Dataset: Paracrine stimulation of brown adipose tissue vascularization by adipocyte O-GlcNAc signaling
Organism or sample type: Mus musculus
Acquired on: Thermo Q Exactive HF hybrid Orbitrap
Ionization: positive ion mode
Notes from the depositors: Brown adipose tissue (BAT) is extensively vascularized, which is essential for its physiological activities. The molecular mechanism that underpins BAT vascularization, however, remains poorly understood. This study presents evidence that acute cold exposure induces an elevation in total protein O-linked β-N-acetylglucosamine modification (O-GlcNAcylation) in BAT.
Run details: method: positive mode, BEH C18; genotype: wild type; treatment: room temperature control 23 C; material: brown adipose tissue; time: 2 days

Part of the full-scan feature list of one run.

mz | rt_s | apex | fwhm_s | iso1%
185.0307 | 59 | 1.1e6 | 4 | -
302.0634 | 59 | 7.5e5 | 5 | -
332.5617 | 59 | 1.1e6 | 2 | -
224.1282 | 59 | 1.1e6 | 4 | 12
284.0528 | 59 | 7.8e5 | 6 | 10
397.0754 | 60 | 7.2e5 | 9 | -
241.9274 | 60 | 6.7e5 | 4 | -
287.9327 | 60 | 4.1e5 | 4 | -
235.0228 | 60 | 3.1e5 | 5 | -
259.9378 | 60 | 3.1e5 | 4 | -
437.8814 | 60 | 3.0e5 | 4 | -
280.1390 | 61 | 3.6e6 | 4 | 12
138.0430 | 61 | 1.7e6 | 3 | -
73.0649 | 61 | 1.4e6 | 27 | -
189.9561 | 61 | 1.2e6 | 3 | -
190.9639 | 61 | 1.2e6 | 3 | -
174.9916 | 61 | 9.7e5 | 4 | -
207.9667 | 61 | 7.9e5 | 4 | -
339.9041 | 61 | 7.5e5 | 4 | -
242.9352 | 61 | 6.4e5 | 3 | -
226.9630 | 61 | 5.9e5 | 3 | -
196.0640 | 61 | 5.3e5 | 3 | -
221.9823 | 61 | 4.9e5 | 3 | -
192.9644 | 61 | 4.1e5 | 3 | -
277.0584 | 61 | 3.7e5 | 4 | -
175.9769 | 61 | 3.2e5 | 3 | -
135.0277 | 61 | 2.9e5 | 4 | -
233.9822 | 61 | 2.4e6 | 3 | -
259.0938 | 61 | 1.5e6 | 3 | 11
262.1285 | 61 | 1.1e6 | 5 | 11
273.0843 | 61 | 8.6e5 | 3 | -
331.9589 | 61 | 8.5e5 | 3 | -
205.9874 | 61 | 5.5e5 | 3 | -
205.0289 | 61 | 4.2e5 | 3 | -
140.9873 | 61 | 3.5e5 | 3 | -
161.9612 | 61 | 3.4e5 | 4 | -
234.9900 | 61 | 3.3e5 | 3 | -
110.0350 | 61 | 3.1e5 | 7 | -
155.0284 | 61 | 3.0e5 | 2 | -
286.0968 | 62 | 7.0e5 | 3 | -
318.1196 | 62 | 4.5e5 | 6 | -
159.0279 | 62 | 4.2e5 | 3 | -
220.0818 | 62 | 3.9e5 | 4 | -
176.0919 | 62 | 3.8e5 | 4 | -
206.1025 | 62 | 3.2e5 | 6 | -
229.1548 | 62 | 2.9e5 | 7 | -
118.0864 | 63 | 4.0e6 | 7 | -
155.0105 | 63 | 1.6e6 | 5 | -
102.1279 | 63 | 8.2e5 | 6 | 9
312.1110 | 63 | 8.1e5 | 11 | 13
233.1133 | 63 | 4.3e5 | 6 | 11
187.0368 | 63 | 4.5e5 | 4 | -
113.0347 | 65 | 2.6e6 | 6 | -
148.0429 | 65 | 1.5e6 | 4 | 5
248.1493 | 65 | 1.2e6 | 5 | 13
166.0535 | 65 | 1.0e6 | 4 | 6
154.0379 | 65 | 4.6e5 | 8 | -
234.0974 | 65 | 9.5e5 | 4 | 11
328.1060 | 66 | 7.2e5 | 5 | 11
310.0955 | 66 | 4.9e5 | 5 | 11
172.9567 | 68 | 6.2e5 | 11 | -
131.9300 | 68 | 8.0e5 | 11 | -
194.1179 | 68 | 5.5e5 | 8 | -
130.0500 | 69 | 1.9e6 | 2 | -
118.0864 | 69 | 3.3e6 | 10 | -
245.0769 | 69 | 1.9e6 | 6 | 10
267.0588 | 69 | 4.8e5 | 6 | -
141.9588 | 70 | 1.5e6 | 4 | -
132.1021 | 71 | 3.9e6 | 2 | -
87.0442 | 71 | 1.1e6 | 12 | 5
131.0534 | 71 | 5.2e5 | 4 | 13
84.0445 | 71 | 4.9e5 | 5 | -
204.0634 | 71 | 3.5e5 | 6 | -
165.0548 | 71 | 3.3e6 | 5 | 10
136.0759 | 71 | 2.8e6 | 6 | 9
123.0443 | 71 | 9.5e5 | 6 | 8
147.0442 | 71 | 5.1e5 | 6 | 9
119.0493 | 71 | 4.9e5 | 6 | 11
86.0965 | 72 | 3.7e6 | 2 | -
128.9509 | 72 | 1.8e6 | 7 | 2
162.0763 | 72 | 5.1e5 | 5 | -
344.1339 | 73 | 6.9e5 | 7 | 16
351.5273 | 73 | 4.2e5 | 3 | -
224.9486 | 73 | 3.8e5 | 16 | -
326.0565 | 73 | 3.4e5 | 3 | 20
190.0713 | 74 | 2.6e6 | 5 | 8
613.1591 | 74 | 2.5e6 | 3 | 23
348.0703 | 74 | 6.3e5 | 8 | -
76.7695 | 74 | 5.4e5 | 4 | -
334.0428 | 74 | 3.9e5 | 4 | 25
172.0607 | 74 | 3.7e5 | 4 | -
76.7702 | 74 | 3.6e5 | 4 | -
333.5389 | 74 | 3.2e5 | 5 | 32
321.1655 | 75 | 5.5e5 | 4 | 16
212.0532 | 75 | 3.7e5 | 4 | -
193.9303 | 76 | 4.1e5 | 20 | -
229.9275 | 76 | 3.0e5 | 17 | -
325.0431 | 76 | 3.0e6 | 9 | 11
163.9768 | 76 | 1.6e6 | 8 | 4
170.9819 | 76 | 6.1e5 | 30 | -
125.9865 | 76 | 5.3e5 | 26 | -
141.9588 | 77 | 4.4e6 | 7 | -
128.9510 | 77 | 2.2e6 | 5 | -
84.9598 | 77 | 1.2e6 | 17 | -
97.0286 | 77 | 4.2e5 | 12 | -
149.9612 | 78 | 9.3e5 | 12 | -
123.0554 | 79 | 2.6e6 | 10 | -
141.9588 | 79 | 4.4e6 | 2 | -
113.9639 | 79 | 1.6e6 | 11 | -
184.9858 | 80 | 9.8e5 | 20 | -
182.9854 | 81 | 1.1e6 | 13 | -
215.0164 | 81 | 4.3e5 | 7 | -
113.9639 | 82 | 1.6e6 | 21 | -
129.0185 | 82 | 4.0e5 | 8 | -
141.9588 | 82 | 4.8e6 | 3 | -
291.9512 | 82 | 1.0e6 | 9 | -
152.0568 | 82 | 6.9e5 | 9 | 6
139.0028 | 82 | 3.2e5 | 7 | -
96.9611 | 83 | 9.9e5 | 16 | -
143.9592 | 83 | 8.4e5 | 19 | -
98.9615 | 83 | 4.0e5 | 19 | -
126.9717 | 85 | 9.4e5 | 93 | -
90.0551 | 85 | 4.2e5 | 4 | -
133.0992 | 86 | 5.1e5 | 11 | -
135.1177 | 86 | 3.0e5 | 13 | -
87.0999 | 86 | 1.5e6 | 19 | -
73.0649 | 86 | 1.3e6 | 22 | -
201.0525 | 87 | 2.8e6 | 7 | 8
299.9691 | 87 | 3.4e5 | 7 | -
89.1154 | 87 | 4.6e6 | 2 | -
332.1469 | 87 | 6.8e5 | 10 | -
127.0157 | 87 | 3.7e5 | 8 | -
89.1153 | 90 | 4.7e6 | 2 | -
84.9598 | 90 | 8.5e5 | 3 | -
242.9825 | 90 | 3.1e5 | 5 | -
123.0555 | 90 | 1.8e6 | 3 | -
141.9588 | 91 | 4.4e6 | 3 | -
149.9612 | 91 | 8.7e5 | 9 | -
123.0555 | 93 | 1.6e6 | 9 | -
480.1496 | 93 | 5.9e5 | 10 | 20
257.2476 | 93 | 4.1e5 | 110 | -
133.0999 | 93 | 4.0e5 | 3 | -
132.1107 | 93 | 3.3e5 | 5 | -
371.0363 | 93 | 3.0e5 | 11 | -
118.0864 | 93 | 2.7e6 | 12 | -
433.9924 | 93 | 3.7e5 | 12 | -
97.0285 | 94 | 6.2e5 | 10 | -
233.0671 | 94 | 3.9e5 | 10 | -
549.5351 | 94 | 3.6e5 | 8 | 52
375.5102 | 94 | 1.5e6 | 8 | 32
697.1015 | 95 | 2.8e6 | 7 | 22
143.9592 | 95 | 7.9e5 | 6 | -
223.5231 | 95 | 5.6e5 | 9 | 16
87.2622 | 95 | 3.9e5 | 10 | -
214.5178 | 95 | 3.6e5 | 13 | 17
368.0278 | 95 | 3.3e5 | 8 | -
268.1041 | 95 | 3.0e5 | 8 | -
447.9717 | 95 | 1.1e6 | 12 | 21
350.0517 | 95 | 7.5e5 | 10 | -
176.0379 | 97 | 5.8e5 | 7 | -
163.9769 | 97 | 1.3e6 | 7 | -
73.0649 | 97 | 1.2e6 | 16 | -
283.2631 | 97 | 3.7e5 | 119 | -
136.1243 | 98 | 2.0e6 | 9 | -
281.2475 | 98 | 5.6e5 | 148 | 24
276.1442 | 98 | 9.3e5 | 30 | -
218.1389 | 99 | 3.4e5 | 12 | -
98.9843 | 100 | 3.3e6 | 2 | -
143.9592 | 102 | 8.6e5 | 7 | -
284.0990 | 103 | 4.0e5 | 9 | 13
537.1701 | 104 | 5.0e5 | 6 | 23
138.0430 | 104 | 4.5e5 | 18 | -
125.9864 | 104 | 4.6e5 | 90 | -
158.9616 | 105 | 1.1e6 | 39 | -
143.9592 | 105 | 1.0e6 | 12 | -
142.9666 | 105 | 1.0e6 | 85 | -
291.0701 | 105 | 3.1e5 | 8 | 10
123.0554 | 106 | 1.5e6 | 109 | -
98.9843 | 107 | 3.1e6 | 3 | -
128.9510 | 108 | 3.0e6 | 8 | 2
170.9819 | 108 | 7.1e5 | 70 | -
98.9843 | 108 | 3.1e6 | 2 | -
163.9769 | 108 | 2.0e6 | 12 | -
182.9854 | 108 | 1.3e6 | 71 | 6
186.9812 | 108 | 4.5e5 | 146 | -
294.1548 | 109 | 4.8e6 | 32 | 13
186.9565 | 109 | 5.0e5 | 66 | -
223.9800 | 109 | 4.1e5 | 10 | -
194.9410 | 109 | 3.6e5 | 10 | -
118.0864 | 110 | 2.8e6 | 12 | -
113.9639 | 110 | 2.1e6 | 10 | -
114.9717 | 110 | 1.4e6 | 89 | -
232.9803 | 110 | 3.8e5 | 11 | -
107.0525 | 110 | 3.7e5 | 11 | -
130.9667 | 110 | 2.9e5 | 61 | -
163.9768 | 116 | 2.2e6 | 7 | -
149.9612 | 116 | 1.6e6 | 19 | -
190.9878 | 116 | 1.1e6 | 54 | -
297.1735 | 116 | 9.6e5 | 29 | 13
159.9694 | 118 | 1.9e6 | 32 | -
118.0864 | 119 | 2.7e6 | 6 | -
113.9639 | 119 | 2.1e6 | 12 | -
143.9592 | 119 | 9.8e5 | 6 | -
204.1233 | 119 | 4.5e5 | 29 | 11
128.9509 | 119 | 3.3e6 | 14 | -
88.9686 | 119 | 3.0e5 | 55 | -
143.9592 | 122 | 8.6e5 | 5 | -
98.9843 | 123 | 2.5e6 | 27 | -
348.0703 | 124 | 7.3e5 | 12 | 10
141.9589 | 127 | 5.1e6 | 2 | -
177.9561 | 129 | 3.2e5 | 119 | -
118.0864 | 129 | 2.9e6 | 12 | -
128.9509 | 130 | 3.1e6 | 10 | -
143.9592 | 130 | 9.3e5 | 7 | -
128.9508 | 132 | 2.7e6 | 3 | -
118.0863 | 132 | 2.5e6 | 3 | -
141.9588 | 134 | 5.0e6 | 5 | -
128.9510 | 134 | 3.0e6 | 4 | -
102.1279 | 137 | 6.1e5 | 77 | -
141.9589 | 140 | 4.7e6 | 2 | -
194.1178 | 140 | 8.6e5 | 24 | 11
144.0657 | 140 | 6.6e5 | 6 | 6
141.9588 | 141 | 5.1e6 | 10 | -
204.0869 | 141 | 7.0e5 | 4 | 10
285.0829 | 142 | 1.4e6 | 5 | 10
153.0409 | 142 | 1.4e6 | 5 | 6
143.9592 | 142 | 1.1e6 | 6 | -
374.1210 | 142 | 4.7e5 | 6 | 13
159.9694 | 143 | 1.9e6 | 14 | -
143.9592 | 143 | 1.1e6 | 3 | -
111.0234 | 143 | 3.4e5 | 185 | -
163.9768 | 145 | 5.1e6 | 22 | -
149.9612 | 145 | 2.1e6 | 28 | -
113.9639 | 145 | 2.2e6 | 35 | -
118.0865 | 146 | 2.7e6 | 4 | -
127.0731 | 147 | 4.4e5 | 9 | 5
141.9588 | 148 | 4.8e6 | 4 | -
120.0809 | 150 | 2.3e6 | 2 | -
128.1078 | 150 | 2.7e6 | 2 | -
149.9612 | 150 | 2.2e6 | 11 | 2
314.0910 | 151 | 9.9e5 | 4 | 22
118.0864 | 151 | 3.0e6 | 7 | -
103.0543 | 152 | 3.6e6 | 2 | -
84.9598 | 152 | 1.8e6 | 60 | -
73.0649 | 152 | 1.1e6 | 16 | -
149.0028 | 152 | 4.7e5 | 62 | -
97.9689 | 153 | 1.0e6 | 84 | -
166.0812 | 153 | 5.4e5 | 3 | -
166.0820 | 153 | 1.4e6 | 3 | -
166.0826 | 153 | 6.4e5 | 3 | -
118.0864 | 154 | 3.0e6 | 5 | -
131.9506 | 154 | 1.5e6 | 11 | -
107.0492 | 154 | 7.6e5 | 4 | -
240.1019 | 154 | 3.0e5 | 3 | -
91.0543 | 155 | 4.0e5 | 5 | -
149.0599 | 155 | 1.3e6 | 5 | -
98.9615 | 155 | 6.3e5 | 59 | -
166.0943 | 155 | 3.6e5 | 6 | -
131.0493 | 156 | 1.8e6 | 6 | -
166.0820 | 157 | 1.8e6 | 5 | 10
143.9592 | 157 | 1.5e6 | 5 | -
167.0836 | 157 | 1.1e6 | 9 | -
287.0762 | 157 | 7.0e5 | 3 | 28
139.9635 | 157 | 3.9e5 | 339 | -
127.1044 | 157 | 3.1e6 | 9 | 10
173.1100 | 157 | 4.8e5 | 8 | -
111.0812 | 158 | 2.8e6 | 8 | -
131.0493 | 158 | 2.5e6 | 3 | 12
158.0901 | 158 | 9.6e5 | 7 | -
267.0975 | 158 | 5.8e5 | 3 | -
197.0986 | 158 | 5.0e5 | 7 | -
114.0728 | 158 | 4.1e5 | 7 | -
149.0599 | 158 | 2.0e6 | 4 | 10
107.0493 | 158 | 1.1e6 | 5 | 9
188.0684 | 158 | 9.6e5 | 7 | 14
140.0795 | 158 | 9.2e5 | 8 | -
142.9666 | 158 | 6.9e5 | 28 | 8
91.0543 | 158 | 6.1e5 | 3 | -
176.1136 | 158 | 5.4e5 | 9 | -
121.0779 | 158 | 4.2e5 | 9 | 15
143.9592 | 160 | 1.4e6 | 5 | -
268.1179 | 160 | 7.0e5 | 5 | -
118.0864 | 161 | 3.1e6 | 4 | -
127.0504 | 161 | 6.4e5 | 4 | -
247.1289 | 161 | 3.2e5 | 4 | -
250.0935 | 161 | 3.0e5 | 4 | -
84.9598 | 161 | 1.9e6 | 5 | -
98.9843 | 161 | 1.8e6 | 8 | -
194.1178 | 161 | 5.3e5 | 104 | -
149.9612 | 162 | 2.6e6 | 6 | -
298.1144 | 162 | 3.5e5 | 4 | -
118.0864 | 162 | 3.1e6 | 10 | -
113.9639 | 162 | 2.1e6 | 104 | -
128.9509 | 162 | 1.8e6 | 41 | 2
161.9698 | 163 | 8.1e5 | 63 | -
181.9874 | 164 | 1.9e6 | 34 | -
307.0793 | 165 | 5.1e5 | 3 | 21
102.9704 | 165 | 3.0e5 | 6 | -
299.0819 | 167 | 1.4e6 | 3 | 20
189.1236 | 167 | 3.3e5 | 5 | -
149.9612 | 168 | 2.6e6 | 5 | -
232.1545 | 168 | 8.8e5 | 5 | 12
478.1083 | 168 | 4.2e5 | 5 | 15
161.9698 | 168 | 8.5e5 | 5 | -
181.9874 | 169 | 2.1e6 | 5 | -
84.9598 | 169 | 2.0e6 | 5 | -
159.9694 | 169 | 1.8e6 | 17 | -
143.9592 | 169 | 1.3e6 | 7 | -
319.1586 | 169 | 4.1e5 | 6 | -
337.1692 | 170 | 3.1e6 | 6 | 7
310.1285 | 170 | 1.0e6 | 6 | 15
149.9612 | 171 | 2.7e6 | 2 | -
98.9843 | 171 | 1.6e6 | 25 | -
159.9694 | 172 | 1.8e6 | 25 | -
143.9592 | 172 | 1.3e6 | 2 | -
141.9588 | 172 | 4.9e6 | 5 | -
167.9718 | 172 | 4.2e5 | 35 | -
118.0864 | 173 | 3.1e6 | 15 | -
161.9698 | 174 | 9.0e5 | 6 | -
223.1079 | 174 | 4.5e5 | 9 | 10
236.0952 | 175 | 5.2e5 | 9 | 8
91.0391 | 176 | 5.2e5 | 53 | -
230.1024 | 176 | 7.3e5 | 7 | 10
248.1129 | 176 | 3.1e5 | 6 | 10
115.0391 | 177 | 4.2e5 | 4 | -
102.9704 | 178 | 3.2e5 | 27 | -
149.9612 | 178 | 2.9e6 | 14 | -
189.1236 | 178 | 5.0e5 | 5 | 8
300.0842 | 181 | 3.2e5 | 7 | -
143.9592 | 182 | 1.7e6 | 12 | -
319.0348 | 182 | 1.2e6 | 4 | 7
202.1077 | 182 | 8.9e5 | 4 | 9
461.2110 | 182 | 7.1e5 | 2 | -
305.0556 | 182 | 6.8e5 | 4 | 9
147.5468 | 182 | 4.9e5 | 3 | -
320.0427 | 182 | 4.8e5 | 4 | 11
258.0738 | 182 | 3.5e5 | 4 | -
226.1262 | 182 | 3.4e5 | 4 | -
239.0915 | 182 | 3.3e5 | 2 | 18
159.0549 | 182 | 3.2e5 | 4 | -
258.0649 | 182 | 3.1e5 | 4 | -
132.9584 | 183 | 1.1e6 | 35 | -
218.1390 | 184 | 1.1e6 | 5 | 10
382.0888 | 185 | 3.0e5 | 4 | -
141.9588 | 185 | 4.8e6 | 3 | -
118.0864 | 186 | 3.1e6 | 4 | -
161.9698 | 186 | 9.3e5 | 12 | -
247.1289 | 186 | 3.2e5 | 3 | -
163.9655 | 187 | 4.0e5 | 41 | -
222.1126 | 187 | 6.6e5 | 5 | 11
384.1150 | 190 | 1.0e6 | 3 | 15
149.9612 | 190 | 2.8e6 | 8 | -
125.9864 | 192 | 4.1e5 | 8 | -
100.9569 | 192 | 3.0e5 | 14 | -
118.0864 | 193 | 3.5e6 | 5 | -
218.1388 | 193 | 1.8e6 | 3 | 10
132.9584 | 193 | 1.4e6 | 7 | 3
150.0852 | 193 | 8.8e5 | 2 | -
148.1059 | 193 | 4.1e5 | 2 | -
372.1811 | 194 | 3.1e6 | 4 | 21
133.9662 | 194 | 4.8e5 | 216 | -
130.9654 | 194 | 3.2e5 | 255 | -
164.1232 | 194 | 2.7e6 | 4 | 9
150.0853 | 194 | 2.4e6 | 3 | 9
419.2496 | 194 | 2.1e6 | 3 | 26
135.0966 | 194 | 1.8e6 | 5 | 9
165.1072 | 194 | 1.3e6 | 4 | 13
163.1169 | 194 | 1.3e6 | 3 | 15
151.0915 | 194 | 1.2e6 | 3 | 9
148.1060 | 194 | 9.5e5 | 3 | 11
184.9858 | 194 | 8.2e5 | 25 | -
161.9815 | 194 | 8.1e5 | 220 | -
136.1060 | 194 | 8.1e5 | 3 | 15
137.1123 | 194 | 7.9e5 | 3 | -
232.1105 | 194 | 6.6e5 | 4 | 15
226.1234 | 194 | 6.3e5 | 4 | 14
194.1000 | 194 | 6.2e5 | 4 | -
194.1027 | 194 | 6.2e5 | 3 | -
179.1229 | 194 | 5.9e5 | 3 | -
123.0966 | 194 | 5.6e5 | 4 | -
149.0790 | 194 | 5.3e5 | 3 | -
149.1123 | 194 | 4.6e5 | 3 | -
174.0853 | 194 | 3.6e5 | 3 | -
173.0789 | 194 | 3.6e5 | 4 | -
263.0398 | 194 | 3.4e5 | 3 | -
147.0997 | 194 | 3.0e5 | 4 | -
190.0834 | 195 | 7.0e5 | 3 | -
134.0901 | 195 | 5.8e5 | 4 | -
260.1491 | 195 | 4.6e5 | 3 | -
162.1075 | 195 | 3.2e5 | 4 | -
121.0822 | 195 | 3.1e5 | 4 | -
132.9584 | 196 | 1.7e6 | 16 | -
414.2183 | 196 | 8.4e5 | 3 | 24
208.1162 | 196 | 6.5e5 | 4 | 25
224.1283 | 196 | 4.5e5 | 238 | 17
121.0078 | 196 | 4.4e5 | 313 | -
164.9802 | 196 | 4.2e5 | 206 | -
118.0863 | 196 | 3.5e6 | 4 | -
131.9506 | 196 | 2.0e6 | 26 | 3
367.1497 | 196 | 1.4e6 | 3 | 18
